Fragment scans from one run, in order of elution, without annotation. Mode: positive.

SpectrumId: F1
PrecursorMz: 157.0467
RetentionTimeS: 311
mz: [124.975, 138.991, 143.984, 157.048]
int: [21, 22, 22, 100]

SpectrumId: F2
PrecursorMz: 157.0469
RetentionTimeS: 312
mz: [120.978, 133.983, 157.046]
int: [17, 4, 100]

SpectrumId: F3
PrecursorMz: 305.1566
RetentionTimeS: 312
mz: [113.059, 172.114, 222.893, 224.895, 263.014, 266.940, 287.247, 303.143, 303.173, 305.158]
int: [17, 13, 13, 17, 12, 17, 16, 20, 12, 100]

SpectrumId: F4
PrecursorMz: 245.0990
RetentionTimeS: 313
mz: [147.116, 181.135, 208.939, 226.933, 245.100]
int: [4, 2, 3, 6, 100]

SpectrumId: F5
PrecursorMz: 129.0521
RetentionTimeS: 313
mz: [106.539, 129.051]
int: [25, 100]

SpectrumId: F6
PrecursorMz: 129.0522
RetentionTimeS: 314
mz: [92.949, 105.037, 117.029, 129.053]
int: [15, 23, 24, 100]

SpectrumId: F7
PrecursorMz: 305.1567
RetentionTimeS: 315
mz: [226.889, 228.007, 237.156, 258.894, 269.006, 269.915, 303.140, 303.181, 303.296, 305.153]
int: [18, 17, 16, 30, 12, 3, 18, 14, 20, 100]

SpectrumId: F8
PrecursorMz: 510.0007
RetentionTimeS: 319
mz: [169.054, 228.914, 229.925, 249.006, 268.918, 337.955, 395.477, 402.889, 402.955, 410.930, 431.956, 432.161, 434.938, 438.828, 451.487, 453.780, 453.951, 454.896, 480.490, 498.491, 498.990, 499.063, 499.493, 502.808, 507.494, 507.808, 508.003, 508.083]
int: [20, 38, 16, 17, 25, 25, 29, 30, 21, 23, 17, 29, 21, 25, 40, 21, 19, 20, 21, 54, 19, 24, 25, 22, 100, 21, 73, 37]

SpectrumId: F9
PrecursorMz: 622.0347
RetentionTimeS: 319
mz: [230.925, 246.981, 248.981, 268.982, 269.938, 270.001, 297.042, 311.955, 312.939, 355.185, 362.855, 388.888, 393.968, 428.843, 437.396, 458.826, 461.393, 470.735, 477.986, 479.328, 484.793, 487.745, 487.807, 489.314, 512.840, 540.019, 555.011, 622.029]
int: [9, 9, 10, 8, 10, 15, 9, 12, 12, 12, 11, 10, 12, 9, 15, 8, 12, 15, 10, 9, 9, 18, 9, 13, 10, 10, 9, 100]

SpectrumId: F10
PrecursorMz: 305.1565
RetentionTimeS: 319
mz: [107.060, 169.019, 221.063, 251.914, 297.907, 305.160]
int: [18, 12, 2, 10, 10, 100]

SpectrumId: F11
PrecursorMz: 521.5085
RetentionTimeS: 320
mz: [195.943, 213.012, 219.011, 248.016, 278.901, 305.925, 309.863, 346.966, 361.825, 389.423, 398.847, 403.954, 404.470, 405.965, 419.015, 426.979, 433.967, 495.217, 498.489, 499.110, 507.494, 507.542, 507.990, 510.700, 511.661, 514.424, 515.990, 519.279]
int: [13, 9, 10, 10, 9, 11, 8, 9, 8, 12, 11, 9, 9, 7, 9, 9, 7, 6, 22, 7, 100, 13, 18, 8, 9, 9, 7, 6]

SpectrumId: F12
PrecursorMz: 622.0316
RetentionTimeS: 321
mz: [246.915, 269.940, 271.933, 290.925, 297.892, 349.879, 357.306, 377.886, 393.966, 401.845, 429.330, 430.451, 437.847, 457.981, 468.854, 475.993, 486.825, 491.898, 551.009, 556.252, 566.172, 575.791, 587.057, 596.975, 605.052, 606.972, 611.966, 622.032]
int: [10, 9, 14, 19, 11, 14, 11, 10, 12, 12, 11, 10, 13, 16, 17, 18, 12, 10, 10, 12, 18, 10, 12, 9, 13, 11, 13, 100]

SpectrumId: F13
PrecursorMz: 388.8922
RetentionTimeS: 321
mz: [167.034, 195.006, 270.918, 271.901, 274.886, 275.900, 287.834, 300.838, 309.186, 310.917, 311.895, 315.851, 318.851, 324.853, 329.906, 331.221, 334.839, 338.897, 339.343, 350.883, 352.868, 368.896, 370.869, 370.907, 372.872, 377.883, 387.234, 387.268]
int: [14, 69, 79, 100, 55, 53, 66, 41, 100, 78, 51, 53, 55, 38, 47, 45, 84, 81, 69, 51, 46, 88, 92, 50, 21, 36, 27, 72]

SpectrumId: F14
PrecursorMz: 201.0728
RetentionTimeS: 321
mz: [147.909, 196.970, 201.073]
int: [8, 2, 100]

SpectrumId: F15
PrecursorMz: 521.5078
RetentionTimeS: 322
mz: [179.070, 248.910, 267.227, 271.859, 279.922, 306.896, 320.917, 333.833, 336.887, 339.980, 342.911, 370.871, 436.803, 445.867, 451.492, 454.946, 459.473, 461.190, 468.719, 474.775, 482.988, 498.486, 502.882, 507.515, 507.992, 508.038, 516.497, 519.513]
int: [31, 16, 20, 22, 17, 35, 12, 27, 24, 20, 19, 29, 17, 21, 25, 14, 25, 21, 20, 17, 21, 47, 35, 100, 63, 41, 49, 15]

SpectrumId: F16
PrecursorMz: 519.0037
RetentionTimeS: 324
mz: [229.922, 248.930, 263.937, 282.918, 284.895, 300.844, 304.916, 315.195, 318.947, 319.929, 321.915, 378.854, 384.929, 405.243, 408.962, 423.960, 442.488, 462.985, 485.827, 489.491, 490.824, 498.493, 499.113, 502.974, 507.500, 508.493, 509.008, 517.288]
int: [13, 13, 17, 13, 13, 10, 11, 12, 13, 21, 17, 10, 12, 13, 14, 12, 12, 13, 13, 13, 15, 54, 21, 11, 100, 19, 13, 13]

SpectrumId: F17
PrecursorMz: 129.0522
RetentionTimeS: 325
mz: [110.954, 114.023, 123.564, 129.052]
int: [14, 22, 4, 100]

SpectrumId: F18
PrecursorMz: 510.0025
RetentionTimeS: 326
mz: [157.048, 167.936, 210.916, 330.868, 338.930, 373.870, 386.477, 395.482, 410.051, 438.823, 441.022, 441.872, 451.960, 454.940, 457.293, 472.139, 476.309, 493.825, 497.918, 498.493, 498.604, 499.014, 502.809, 507.497, 507.540, 507.820, 507.992, 508.035]
int: [16, 23, 15, 16, 22, 18, 23, 16, 25, 12, 10, 11, 19, 16, 17, 13, 16, 20, 10, 41, 15, 20, 34, 100, 20, 11, 25, 31]

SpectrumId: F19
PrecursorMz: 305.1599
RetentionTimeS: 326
mz: [89.059, 199.167, 203.185, 207.055, 211.082, 220.935, 223.001, 257.887, 263.081, 281.054, 303.114, 303.135, 305.158]
int: [9, 8, 5, 11, 3, 7, 11, 10, 8, 11, 6, 8, 100]

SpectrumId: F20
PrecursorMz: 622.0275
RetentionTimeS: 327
mz: [205.142, 229.923, 261.175, 296.896, 313.937, 320.884, 370.956, 374.825, 393.965, 419.845, 423.307, 455.328, 505.774, 506.813, 515.814, 538.777, 540.008, 542.927, 544.938, 546.858, 549.755, 558.008, 570.743, 573.807, 584.751, 612.775, 615.930, 622.035]
int: [13, 6, 9, 10, 6, 19, 8, 11, 9, 12, 14, 7, 6, 10, 10, 11, 17, 6, 13, 11, 12, 9, 9, 7, 11, 8, 11, 100]

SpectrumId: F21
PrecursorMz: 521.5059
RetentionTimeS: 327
mz: [150.963, 238.964, 299.969, 325.813, 331.972, 333.816, 341.933, 342.892, 342.999, 351.819, 352.824, 392.826, 414.168, 429.346, 432.368, 433.936, 447.358, 455.812, 457.507, 459.018, 466.973, 490.313, 498.490, 502.062, 506.877, 507.497, 508.006, 516.462]
int: [25, 26, 18, 35, 18, 21, 22, 28, 29, 24, 19, 24, 25, 18, 23, 27, 20, 26, 24, 31, 37, 21, 100, 23, 18, 34, 22, 26]

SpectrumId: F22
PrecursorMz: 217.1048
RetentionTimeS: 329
mz: [115.998, 149.006, 190.949, 192.057, 215.057, 217.103]
int: [7, 2, 6, 9, 10, 100]

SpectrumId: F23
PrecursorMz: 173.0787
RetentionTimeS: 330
mz: [91.061, 107.081, 131.928, 156.959, 164.042, 171.123, 173.078]
int: [21, 7, 13, 13, 21, 10, 100]

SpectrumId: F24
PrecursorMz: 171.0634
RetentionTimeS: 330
mz: [143.795, 171.062]
int: [4, 100]

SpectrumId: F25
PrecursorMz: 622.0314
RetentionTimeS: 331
mz: [285.957, 289.941, 290.925, 329.877, 350.990, 351.948, 352.941, 380.842, 411.980, 444.825, 447.890, 459.339, 467.534, 475.986, 477.986, 498.303, 507.812, 529.820, 537.711, 572.846, 591.004, 591.603, 593.158, 601.995, 608.513, 619.057, 619.371, 622.027]
int: [11, 8, 8, 18, 14, 10, 15, 16, 11, 16, 10, 17, 10, 10, 8, 12, 9, 8, 12, 9, 10, 9, 12, 8, 11, 9, 10, 100]

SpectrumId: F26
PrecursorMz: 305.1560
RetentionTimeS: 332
mz: [133.100, 198.005, 223.121, 249.165, 265.002, 277.128, 284.021, 285.276, 305.158]
int: [4, 11, 11, 12, 9, 9, 8, 10, 100]

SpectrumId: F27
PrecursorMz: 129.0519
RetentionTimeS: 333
mz: [116.523, 129.055]
int: [35, 100]

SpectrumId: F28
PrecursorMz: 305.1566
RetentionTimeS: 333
mz: [95.009, 176.896, 214.858, 242.028, 248.936, 277.901, 299.118, 303.305, 305.153]
int: [9, 17, 3, 11, 13, 12, 3, 10, 100]

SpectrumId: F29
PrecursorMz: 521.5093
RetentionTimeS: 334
mz: [268.920, 270.876, 320.982, 322.916, 328.851, 332.804, 335.071, 341.933, 346.860, 352.796, 385.256, 385.477, 394.829, 410.904, 438.850, 447.773, 452.785, 453.948, 461.031, 476.820, 485.328, 498.487, 498.995, 507.498, 507.990, 516.499, 517.009, 519.010]
int: [14, 22, 32, 16, 15, 18, 18, 13, 17, 23, 19, 18, 15, 15, 19, 23, 22, 26, 16, 16, 17, 100, 23, 98, 32, 40, 14, 20]

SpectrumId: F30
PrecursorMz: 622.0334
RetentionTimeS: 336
mz: [232.912, 254.870, 263.911, 290.939, 309.947, 311.947, 337.223, 337.410, 340.288, 351.961, 353.830, 363.852, 369.861, 371.992, 408.139, 415.972, 428.896, 435.258, 452.790, 482.788, 497.847, 499.799, 508.885, 515.814, 539.407, 558.017, 593.787, 622.025]
int: [10, 10, 17, 10, 10, 8, 10, 17, 9, 15, 12, 10, 11, 13, 16, 18, 10, 19, 8, 13, 14, 17, 12, 9, 9, 10, 11, 100]

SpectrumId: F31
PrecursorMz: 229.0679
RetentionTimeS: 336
mz: [147.118, 170.954, 181.035, 229.066]
int: [7, 19, 20, 100]

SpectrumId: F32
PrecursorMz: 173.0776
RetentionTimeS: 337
mz: [131.923, 136.974, 154.950, 155.902, 163.210, 169.003, 173.079]
int: [21, 18, 28, 5, 5, 16, 100]

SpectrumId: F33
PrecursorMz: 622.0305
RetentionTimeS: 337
mz: [225.935, 239.086, 319.945, 327.956, 331.951, 350.915, 352.859, 373.767, 389.849, 393.968, 420.839, 429.843, 446.862, 451.213, 451.921, 452.055, 468.341, 475.979, 476.068, 479.107, 505.413, 548.799, 574.440, 574.844, 580.697, 620.022, 620.078, 622.029]
int: [7, 7, 10, 8, 11, 6, 11, 13, 10, 10, 9, 6, 8, 5, 13, 4, 22, 7, 8, 15, 13, 8, 14, 8, 10, 5, 7, 100]

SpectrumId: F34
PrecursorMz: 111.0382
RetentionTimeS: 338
mz: [74.976, 79.020, 88.024, 97.026, 99.012, 108.967]
int: [40, 51, 53, 70, 100, 28]

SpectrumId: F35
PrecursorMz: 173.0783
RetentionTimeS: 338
mz: [99.984, 143.974, 153.056, 163.964, 167.949, 173.078]
int: [15, 10, 14, 15, 3, 100]

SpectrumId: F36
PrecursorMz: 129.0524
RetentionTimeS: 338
mz: [127.028, 129.052]
int: [21, 100]

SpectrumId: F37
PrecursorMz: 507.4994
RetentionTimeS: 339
mz: [128.847, 230.932, 278.845, 304.865, 339.947, 340.932, 342.920, 344.944, 361.888, 375.828, 397.887, 410.864, 422.912, 429.943, 432.916, 442.471, 451.499, 451.957, 453.948, 458.819, 471.302, 478.801, 498.499, 498.538, 501.011]
int: [11, 57, 70, 27, 42, 57, 37, 63, 100, 68, 25, 47, 21, 37, 21, 46, 88, 34, 29, 24, 21, 30, 51, 62, 26]

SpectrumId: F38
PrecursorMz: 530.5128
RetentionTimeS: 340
mz: [96.905, 139.139, 168.976, 213.014, 222.968, 248.873, 290.828, 342.891, 351.831, 372.794, 375.879, 385.012, 410.823, 410.878, 415.853, 423.328, 424.832, 427.850, 428.863, 433.952, 451.501, 477.155, 507.493, 510.471, 510.869, 518.995, 519.536, 528.178]
int: [5, 24, 15, 29, 15, 13, 14, 20, 18, 21, 22, 10, 15, 19, 16, 18, 14, 23, 8, 17, 22, 21, 100, 6, 15, 6, 21, 19]

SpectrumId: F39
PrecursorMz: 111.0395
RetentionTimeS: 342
mz: [79.017, 88.024, 89.030, 97.030]
int: [15, 49, 18, 100]

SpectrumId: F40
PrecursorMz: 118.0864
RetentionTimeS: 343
mz: [118.037, 118.087]
int: [20, 100]

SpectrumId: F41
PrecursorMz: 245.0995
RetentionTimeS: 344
mz: [164.991, 171.067, 188.979, 203.036, 204.015, 228.235, 243.130, 245.098]
int: [9, 15, 11, 14, 14, 14, 8, 100]

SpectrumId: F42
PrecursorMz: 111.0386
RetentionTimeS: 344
mz: [88.023, 90.525, 94.788, 98.512, 99.532]
int: [43, 25, 12, 100, 23]

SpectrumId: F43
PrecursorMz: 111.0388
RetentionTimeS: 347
mz: [97.027, 99.014, 105.014]
int: [100, 74, 95]

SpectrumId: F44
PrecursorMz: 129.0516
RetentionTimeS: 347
mz: [107.637, 129.053]
int: [4, 100]

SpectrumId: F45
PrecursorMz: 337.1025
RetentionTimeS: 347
mz: [172.986, 231.055, 251.899, 254.883, 259.017, 276.869, 277.175, 284.873, 288.052, 299.903, 300.904, 309.866, 310.877, 321.092, 328.882, 335.125, 335.196, 335.224, 337.107]
int: [19, 23, 6, 37, 25, 13, 17, 16, 21, 19, 14, 21, 7, 18, 13, 25, 15, 18, 100]

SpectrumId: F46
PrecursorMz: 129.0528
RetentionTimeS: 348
mz: [93.250, 106.500, 111.963, 129.050]
int: [8, 47, 15, 100]

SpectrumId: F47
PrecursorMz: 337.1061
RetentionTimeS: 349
mz: [237.963, 243.868, 243.936, 260.924, 265.843, 269.926, 289.220, 316.912, 321.395, 334.915, 334.998, 337.106]
int: [21, 25, 22, 23, 25, 17, 19, 16, 20, 19, 17, 100]

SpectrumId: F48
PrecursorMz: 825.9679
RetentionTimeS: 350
mz: [175.988, 315.947, 358.908, 419.376, 433.936, 447.914, 449.909, 469.914, 500.779, 560.760, 563.701, 581.922, 610.655, 611.737, 626.756, 632.757, 634.642, 682.676, 698.191, 751.663, 782.711, 785.914, 807.005, 809.078, 823.007, 824.036, 825.969]
int: [17, 5, 11, 2, 10, 6, 5, 7, 8, 14, 12, 8, 6, 13, 13, 8, 6, 6, 9, 2, 10, 4, 7, 5, 4, 7, 100]

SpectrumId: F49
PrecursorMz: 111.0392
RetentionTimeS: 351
mz: [85.067, 88.023, 89.028, 92.054, 96.008, 97.029, 99.013, 100.026]
int: [10, 100, 44, 52, 43, 76, 42, 56]

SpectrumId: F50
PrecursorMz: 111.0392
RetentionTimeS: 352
mz: [79.021, 82.022, 87.007, 88.022, 91.011, 97.027, 99.014, 100.012]
int: [19, 25, 19, 100, 16, 65, 16, 18]

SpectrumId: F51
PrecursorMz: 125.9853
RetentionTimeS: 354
mz: [89.962]
int: [100]

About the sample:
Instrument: maXis
Study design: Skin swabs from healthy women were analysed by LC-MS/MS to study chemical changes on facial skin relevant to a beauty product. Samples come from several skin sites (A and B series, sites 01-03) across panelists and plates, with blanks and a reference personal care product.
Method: C18 reverse phase, ESI positive, maXis
Run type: pooled QC
Title: Shiseido skin samples
